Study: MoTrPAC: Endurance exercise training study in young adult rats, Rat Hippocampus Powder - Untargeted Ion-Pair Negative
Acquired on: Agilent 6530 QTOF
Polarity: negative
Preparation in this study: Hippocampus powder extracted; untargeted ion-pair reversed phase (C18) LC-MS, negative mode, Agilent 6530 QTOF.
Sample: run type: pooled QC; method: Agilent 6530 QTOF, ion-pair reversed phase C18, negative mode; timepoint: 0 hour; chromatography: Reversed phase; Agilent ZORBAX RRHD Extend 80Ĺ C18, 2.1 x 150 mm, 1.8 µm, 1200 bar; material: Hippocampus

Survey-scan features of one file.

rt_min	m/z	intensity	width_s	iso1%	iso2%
6.72	1016.968	3.6e3	6	32	-
6.72	746.979	3.5e3	7	-	-
6.72	78.960	3.0e3	24	-	-
6.72	1194.998	2.5e3	6	-	-
6.72	1044.966	2.3e3	8	-	-
6.72	1179.016	2.1e3	6	-	-
6.72	917.000	1.9e3	8	-	-
6.72	1013.023	1.8e3	8	-	-
6.72	1136.932	1.8e3	8	-	-
6.72	822.971	1.7e3	7	-	-
6.72	1069.019	1.7e3	5	-	-
6.72	1001.000	1.6e3	6	-	-
6.72	985.022	1.4e3	6	-	-
6.72	1108.977	1.1e3	7	-	-
6.74	724.996	4.5e3	7	-	-
6.74	462.978	4.3e3	10	-	-
6.74	1022.984	3.8e3	8	28	-
6.74	1112.987	3.4e3	8	39	31
6.74	844.954	3.2e3	8	-	-
6.74	752.994	3.0e3	8	-	-
6.74	386.986	2.2e3	8	-	-
6.74	440.993	2.0e3	6	-	-
6.74	948.949	1.9e3	9	-	-
6.74	1075.035	1.9e3	7	-	-
6.74	938.979	1.8e3	8	31	-
6.74	1134.965	1.7e3	7	35	-
6.74	672.943	1.7e3	8	-	-
6.74	1188.980	1.5e3	6	-	-
6.74	768.964	1.4e3	7	-	-
6.74	666.058	1.3e3	9	-	-
6.74	994.983	1.2e3	5	-	-
6.74	764.948	1.2e3	8	-	-
6.74	664.994	1.2e3	7	-	-
6.74	1130.960	1.1e3	6	-	-
6.74	570.282	1.1e3	8	-	-
6.74	1120.969	1.1e3	6	-	-
6.74	936.963	1.0e3	8	-	-
6.74	560.953	1.0e3	7	-	-
6.74	268.985	1.0e3	7	-	-
6.75	552.984	3.9e3	8	-	-
6.75	656.973	3.4e3	9	-	-
6.75	1038.950	2.9e3	9	-	-
6.75	946.991	2.1e3	8	33	-
6.75	866.937	2.0e3	8	-	-
6.75	574.965	2.0e3	7	-	-
6.75	678.957	1.6e3	8	-	-
6.75	1142.941	1.6e3	7	-	-
6.75	494.044	1.3e3	7	-	-
6.75	580.980	1.3e3	6	-	-
6.75	534.187	1.1e3	9	-	-
6.75	380.986	9.7e2	7	-	-
6.77	850.971	3.2e3	8	24	-
6.77	940.977	2.3e3	11	-	-
6.77	1060.934	1.8e3	8	-	-
6.77	484.960	1.7e3	9	-	-
6.77	570.956	1.4e3	6	-	-
6.77	872.952	1.4e3	9	-	-
6.77	1158.915	1.3e3	7	-	-
6.77	485.014	1.3e3	8	-	-
6.77	398.939	1.1e3	6	-	-
6.79	482.101	2.8e3	9	-	-
6.79	389.097	2.6e3	5	-	-
6.79	477.015	1.6e3	11	-	-
6.79	103.041	1.6e3	10	-	-
6.79	1051.948	1.4e3	15	-	-
6.79	679.010	1.3e3	5	-	-
6.79	341.005	1.3e3	8	-	-
6.79	59.015	1.2e3	12	-	-
6.80	1038.094	3.3e3	4	-	-
6.80	860.061	2.1e3	9	-	-
6.82	1017.115	4.6e3	4	-	-
6.82	1173.161	4.4e3	4	81	-
6.82	792.042	4.1e3	5	-	-
6.82	844.098	4.1e3	5	-	-
6.82	1023.129	3.7e3	5	48	-
6.82	995.135	3.7e3	6	54	-
6.82	516.039	3.5e3	6	-	-
6.82	851.120	2.4e3	6	-	-
6.82	770.059	2.3e3	6	63	-
6.82	921.098	2.2e3	7	-	-
6.82	1196.153	2.2e3	13	-	-
6.82	580.121	2.1e3	10	-	-
6.82	486.046	1.8e3	12	-	-
6.82	1190.135	1.8e3	7	-	-
6.82	1197.138	1.7e3	7	-	-
6.82	135.029	1.4e3	6	-	-
6.84	1158.201	4.7e3	7	-	-
6.84	905.130	3.8e3	8	45	-
6.84	1130.202	3.8e3	7	44	29
6.84	986.188	3.2e3	9	57	45
6.84	841.094	3.0e3	8	-	-
6.84	1170.160	2.9e3	6	48	75
6.84	1192.139	2.4e3	5	-	-
6.84	1084.166	2.2e3	9	-	-
6.84	1154.190	2.2e3	9	-	-
6.84	1056.165	1.7e3	9	-	-
6.84	325.991	1.7e3	8	-	-
6.84	679.104	1.5e3	14	-	-
6.84	1148.179	1.5e3	5	-	-
6.84	1020.122	1.3e3	10	-	-
